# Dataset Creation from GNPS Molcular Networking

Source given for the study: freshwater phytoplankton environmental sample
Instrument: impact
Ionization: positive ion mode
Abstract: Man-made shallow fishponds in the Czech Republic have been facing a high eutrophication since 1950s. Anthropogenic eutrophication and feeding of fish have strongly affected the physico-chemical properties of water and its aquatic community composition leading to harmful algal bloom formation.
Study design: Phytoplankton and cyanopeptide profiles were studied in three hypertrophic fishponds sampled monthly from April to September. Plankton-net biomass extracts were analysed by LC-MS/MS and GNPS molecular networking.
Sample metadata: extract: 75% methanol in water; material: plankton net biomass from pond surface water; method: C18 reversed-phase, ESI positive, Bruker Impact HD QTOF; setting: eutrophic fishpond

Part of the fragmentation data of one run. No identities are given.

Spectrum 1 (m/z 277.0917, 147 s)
141.012 / 20.7, 185.062 / 6.7, 200.086 / 100.0, 201.089 / 12.3, 202.082 / 4.7, 202.099 / 5.0, 244.075 / 11.1, 277.090 / 55.7

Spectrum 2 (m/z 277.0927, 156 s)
141.012 / 22.5, 185.061 / 6.5, 200.086 / 100.0, 201.089 / 12.5, 202.082 / 5.7, 202.099 / 4.8, 244.076 / 11.7, 277.090 / 45.9

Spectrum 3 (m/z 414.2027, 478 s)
136.062 / 5.3, 162.040 / 5.5, 199.144 / 5.5, 217.108 / 13.3, 252.138 / 5.6, 293.163 / 10.6, 295.143 / 6.6, 321.158 / 28.3, 322.161 / 6.4, 338.186 / 26.3, 339.187 / 5.8, 382.176 / 100.0, 383.180 / 25.3

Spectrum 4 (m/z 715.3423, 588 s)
100.077 / 5.6, 140.108 / 13.2, 141.113 / 12.4, 159.124 / 33.5, 191.151 / 5.6, 266.189 / 6.2, 308.208 / 7.4, 543.314 / 6.3, 567.331 / 8.6, 585.338 / 59.4, 586.343 / 19.1, 603.352 / 100.0, 604.351 / 37.3, 605.360 / 5.8, 635.376 / 40.1, 636.377 / 12.2

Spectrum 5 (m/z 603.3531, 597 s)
140.106 / 21.5, 141.112 / 4.4, 221.165 / 10.6, 250.144 / 8.2, 266.186 / 66.6, 267.189 / 10.2, 291.180 / 5.5, 308.209 / 5.5, 309.194 / 10.2, 543.318 / 20.9, 544.319 / 8.5, 585.339 / 100.0, 586.344 / 36.7, 587.345 / 5.9, 603.350 / 78.2

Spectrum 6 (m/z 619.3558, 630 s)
140.106 / 42.5, 250.144 / 28.2, 325.187 / 100.0, 342.212 / 37.4

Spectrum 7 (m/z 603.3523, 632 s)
140.107 / 8.9, 266.186 / 44.2, 267.189 / 6.7, 543.318 / 20.1, 544.320 / 6.8, 585.340 / 100.0, 586.343 / 30.8, 587.345 / 4.3, 603.351 / 38.7

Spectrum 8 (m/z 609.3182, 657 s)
140.106 / 6.0, 281.196 / 23.9, 609.316 / 100.0

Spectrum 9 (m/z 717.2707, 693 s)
140.107 / 32.0, 141.113 / 5.6, 159.124 / 4.9, 266.189 / 5.5, 308.208 / 33.5, 309.196 / 5.1, 577.273 / 5.8, 619.301 / 58.7, 620.303 / 21.1, 621.302 / 16.2, 637.311 / 100.0, 638.317 / 30.8, 639.314 / 30.4, 640.317 / 5.7

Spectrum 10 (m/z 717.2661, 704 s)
140.107 / 32.3, 141.112 / 6.2, 159.125 / 5.5, 266.186 / 9.8, 291.179 / 4.1, 308.207 / 37.5, 309.211 / 7.5, 479.194 / 5.0, 577.277 / 5.2, 619.301 / 64.5, 620.305 / 22.0, 621.304 / 17.7, 637.311 / 100.0, 638.314 / 31.2, 639.313 / 30.1, 640.318 / 4.2

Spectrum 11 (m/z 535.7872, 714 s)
91.053 / 4.5, 127.088 / 4.7, 131.084 / 4.9, 135.080 / 8.6, 213.085 / 4.8, 403.198 / 5.4, 431.730 / 9.8, 432.234 / 5.4, 445.726 / 100.0, 446.228 / 49.3, 446.730 / 13.4

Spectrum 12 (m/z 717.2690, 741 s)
140.107 / 28.4, 141.112 / 4.8, 266.186 / 9.3, 291.181 / 4.2, 308.208 / 40.6, 309.210 / 5.6, 479.198 / 4.3, 577.279 / 7.1, 619.302 / 70.9, 620.304 / 22.1, 621.298 / 19.0, 637.311 / 100.0, 638.315 / 29.8, 639.310 / 25.9, 640.318 / 4.5

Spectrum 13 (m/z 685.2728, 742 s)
222.091 / 27.6, 263.117 / 100.0, 264.121 / 17.3, 279.097 / 10.0, 302.112 / 12.6, 303.114 / 8.9, 307.107 / 39.9, 320.138 / 10.7, 352.103 / 8.2, 396.155 / 49.9, 397.157 / 12.4, 419.207 / 13.4, 453.165 / 14.7, 495.226 / 15.5, 586.203 / 8.0, 591.307 / 17.2, 603.352 / 10.9, 609.315 / 20.8

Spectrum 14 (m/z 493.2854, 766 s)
86.096 / 5.0, 144.011 / 15.7, 154.159 / 100.0, 155.162 / 10.1, 185.165 / 40.1, 213.069 / 69.0, 213.159 / 7.9, 214.072 / 8.4, 253.227 / 32.1, 254.232 / 5.2, 281.222 / 15.2, 312.136 / 8.6

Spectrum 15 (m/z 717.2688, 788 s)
140.107 / 8.1, 266.186 / 19.5, 308.208 / 10.5, 309.193 / 4.2, 577.279 / 12.1, 619.301 / 62.7, 620.305 / 19.6, 621.299 / 16.3, 637.311 / 100.0, 638.315 / 29.5, 639.310 / 26.7

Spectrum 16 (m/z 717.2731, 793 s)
140.106 / 8.8, 266.186 / 19.7, 308.208 / 10.9, 577.279 / 12.2, 578.282 / 4.2, 619.301 / 68.8, 620.306 / 22.3, 621.302 / 15.3, 637.311 / 100.0, 638.315 / 30.7, 639.311 / 25.9, 640.312 / 4.1

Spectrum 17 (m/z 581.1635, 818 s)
184.074 / 3.8, 390.105 / 4.0, 434.090 / 8.8, 512.141 / 4.8, 519.236 / 32.9, 520.242 / 7.2, 581.161 / 100.0

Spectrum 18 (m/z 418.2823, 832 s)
100.111 / 1.6, 236.149 / 1.7, 281.092 / 5.4, 299.101 / 1.7, 309.086 / 33.8, 310.090 / 5.3, 331.130 / 2.1, 332.136 / 1.4, 337.082 / 3.2, 341.113 / 14.2, 342.113 / 1.8, 359.122 / 1.6, 369.107 / 19.0, 370.112 / 2.8, 401.131 / 2.0, 418.279 / 100.0

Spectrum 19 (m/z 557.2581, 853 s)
531.186 / 3.2, 541.167 / 10.5, 542.170 / 2.7, 555.241 / 4.1, 557.256 / 100.0

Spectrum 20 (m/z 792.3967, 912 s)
100.112 / 100.0, 146.117 / 42.6, 162.104 / 22.9, 202.099 / 50.5, 203.138 / 13.3, 204.097 / 10.9, 259.120 / 8.9, 269.149 / 14.4, 285.136 / 15.0, 291.169 / 6.1, 387.205 / 6.3, 404.230 / 67.8, 405.234 / 14.4, 406.226 / 14.8, 430.246 / 41.6, 431.247 / 9.2, 432.246 / 8.9, 472.244 / 8.8

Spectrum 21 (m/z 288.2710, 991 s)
110.096 / 2.0, 123.044 / 6.7, 161.132 / 2.7, 163.135 / 2.1, 189.127 / 4.5, 190.130 / 1.6, 207.139 / 2.7, 229.120 / 10.1, 235.132 / 11.1, 236.136 / 2.6, 253.143 / 4.1, 288.268 / 100.0

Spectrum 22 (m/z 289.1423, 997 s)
106.086 / 29.0, 137.059 / 28.0, 229.120 / 44.6, 289.140 / 100.0

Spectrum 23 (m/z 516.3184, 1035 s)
236.149 / 37.7, 466.275 / 6.5, 484.290 / 100.0, 485.293 / 26.3, 498.305 / 5.3, 516.316 / 63.1

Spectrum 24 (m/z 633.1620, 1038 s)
184.074 / 9.7, 245.129 / 4.3, 323.064 / 4.7, 435.128 / 8.8, 463.121 / 33.7, 464.126 / 6.6, 486.123 / 4.6, 527.118 / 17.7, 529.189 / 5.4, 541.168 / 20.7, 542.139 / 13.2, 551.150 / 6.7, 569.164 / 100.0, 570.168 / 28.8, 571.159 / 10.8, 605.168 / 8.0, 607.231 / 7.0, 633.162 / 29.9

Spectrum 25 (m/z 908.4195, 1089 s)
134.096 / 9.6, 181.133 / 10.3, 209.129 / 17.3, 258.148 / 4.8, 370.212 / 12.5, 697.365 / 4.3, 828.462 / 100.0, 829.466 / 43.2, 830.468 / 10.2

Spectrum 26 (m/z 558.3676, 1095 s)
104.106 / 20.9, 132.101 / 5.3, 540.351 / 6.2, 541.168 / 13.9, 558.365 / 100.0

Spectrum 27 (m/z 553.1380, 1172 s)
160.097 / 4.4, 184.074 / 4.1, 290.159 / 6.5, 384.237 / 15.0, 466.279 / 100.0, 467.283 / 23.8, 468.287 / 4.2, 534.341 / 10.3

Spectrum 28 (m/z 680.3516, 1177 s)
155.070 / 100.0, 156.073 / 8.6, 173.081 / 16.4, 187.096 / 4.3, 241.107 / 17.4, 259.118 / 12.1, 345.154 / 4.2

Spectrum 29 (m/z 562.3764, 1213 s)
331.263 / 9.3, 405.301 / 4.8, 544.363 / 100.0, 545.367 / 30.6, 546.373 / 7.8, 562.374 / 33.4

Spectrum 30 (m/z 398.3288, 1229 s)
137.060 / 4.8, 277.179 / 10.7, 292.189 / 5.7, 348.253 / 100.0, 349.256 / 22.9, 366.263 / 57.9, 367.268 / 14.0

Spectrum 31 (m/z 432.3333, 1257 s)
104.106 / 6.5, 137.046 / 14.1, 305.207 / 4.1, 415.272 / 6.0, 432.332 / 100.0

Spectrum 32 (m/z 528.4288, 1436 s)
144.102 / 0.8, 236.149 / 1.9, 528.427 / 100.0

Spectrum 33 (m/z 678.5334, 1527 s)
184.073 / 100.0, 185.076 / 5.5, 678.531 / 62.5

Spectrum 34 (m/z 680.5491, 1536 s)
184.073 / 6.7, 307.262 / 1.5, 573.249 / 2.0, 575.464 / 10.4, 576.468 / 8.4, 577.471 / 1.8, 596.261 / 1.1, 605.276 / 8.7, 606.274 / 1.9, 619.455 / 1.3, 620.465 / 0.8, 633.270 / 3.6, 634.270 / 0.8, 651.282 / 1.1, 665.298 / 16.6, 666.304 / 3.4, 678.488 / 1.2, 680.547 / 100.0

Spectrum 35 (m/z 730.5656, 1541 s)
144.103 / 0.8, 184.074 / 3.7, 446.349 / 0.8, 472.362 / 0.8, 478.354 / 0.9, 597.269 / 1.7, 598.278 / 1.1, 612.292 / 2.1, 613.303 / 1.4, 656.286 / 2.0, 656.547 / 2.1, 657.288 / 2.4, 667.278 / 1.7, 668.281 / 0.9, 671.305 / 1.4, 699.303 / 14.1, 700.306 / 4.0, 730.563 / 100.0

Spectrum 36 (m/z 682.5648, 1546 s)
184.074 / 0.8, 682.563 / 100.0

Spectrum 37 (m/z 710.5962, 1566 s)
710.594 / 100.0, 710.781 / 0.6

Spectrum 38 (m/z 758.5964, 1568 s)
144.102 / 1.7, 184.074 / 17.1, 474.381 / 2.4, 504.367 / 2.8, 655.530 / 4.9, 656.534 / 2.2, 756.579 / 1.9, 756.634 / 2.8, 758.594 / 100.0

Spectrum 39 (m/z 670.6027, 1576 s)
236.149 / 4.5, 313.101 / 7.5, 458.310 / 8.7, 459.312 / 4.9, 551.261 / 10.3, 581.271 / 4.2, 582.283 / 18.0, 583.245 / 4.5, 583.286 / 5.7, 584.247 / 20.1, 585.251 / 8.7, 609.271 / 6.1, 610.273 / 4.1, 611.246 / 4.6, 619.256 / 4.8, 639.228 / 5.0, 668.511 / 31.8, 670.597 / 100.0

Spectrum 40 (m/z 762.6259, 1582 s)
104.107 / 3.8, 184.074 / 46.4, 185.076 / 3.8, 277.180 / 13.3, 589.449 / 11.7, 621.467 / 5.4, 760.603 / 10.9, 762.624 / 100.0

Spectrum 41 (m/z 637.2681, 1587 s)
501.229 / 4.2, 550.258 / 90.5, 551.262 / 39.7, 552.273 / 100.0, 553.278 / 16.9, 563.245 / 4.2, 579.262 / 15.5, 580.267 / 4.2, 595.291 / 11.6, 607.255 / 10.9, 609.271 / 4.3, 621.270 / 6.1, 637.267 / 57.5

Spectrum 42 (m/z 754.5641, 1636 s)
184.073 / 100.0, 185.077 / 11.3, 754.561 / 20.3

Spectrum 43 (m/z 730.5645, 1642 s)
184.073 / 100.0, 185.077 / 9.1, 468.331 / 8.8, 498.379 / 10.7, 730.562 / 89.9

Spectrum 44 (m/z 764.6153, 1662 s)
161.133 / 11.9, 175.149 / 6.7, 184.074 / 31.4, 239.237 / 5.0, 241.194 / 14.3, 259.206 / 17.2, 313.274 / 100.0, 333.243 / 27.7, 571.471 / 6.5, 706.561 / 16.4, 707.561 / 7.8, 708.578 / 4.7

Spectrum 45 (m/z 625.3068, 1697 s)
491.209 / 3.7, 492.212 / 1.9, 550.251 / 1.4, 551.267 / 22.3, 552.269 / 7.0, 578.252 / 18.3, 579.256 / 7.5, 593.275 / 11.6, 594.281 / 4.5, 623.266 / 1.7, 625.302 / 100.0

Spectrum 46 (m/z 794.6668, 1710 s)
184.074 / 100.0, 185.076 / 6.1, 736.609 / 46.3, 737.614 / 19.5, 738.615 / 4.2

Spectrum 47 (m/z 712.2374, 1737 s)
140.046 / 9.9, 141.054 / 7.9, 208.206 / 12.8, 390.374 / 7.7, 474.379 / 6.1, 556.546 / 60.2, 557.548 / 16.1, 574.556 / 100.0, 575.558 / 24.4

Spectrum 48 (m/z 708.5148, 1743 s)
495.266 / 30.9, 496.270 / 8.4, 551.329 / 82.0, 552.333 / 25.0, 607.392 / 100.0, 608.396 / 36.7, 609.400 / 5.8, 663.455 / 46.8, 664.458 / 19.6

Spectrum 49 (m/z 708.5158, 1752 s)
495.266 / 32.6, 496.271 / 8.6, 551.329 / 83.2, 552.334 / 27.5, 607.392 / 100.0, 608.396 / 38.7, 609.399 / 5.2, 663.457 / 46.3, 664.462 / 19.6, 665.466 / 4.1

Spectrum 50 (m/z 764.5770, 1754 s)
102.128 / 100.0, 103.131 / 5.5, 184.073 / 4.2, 502.411 / 4.7
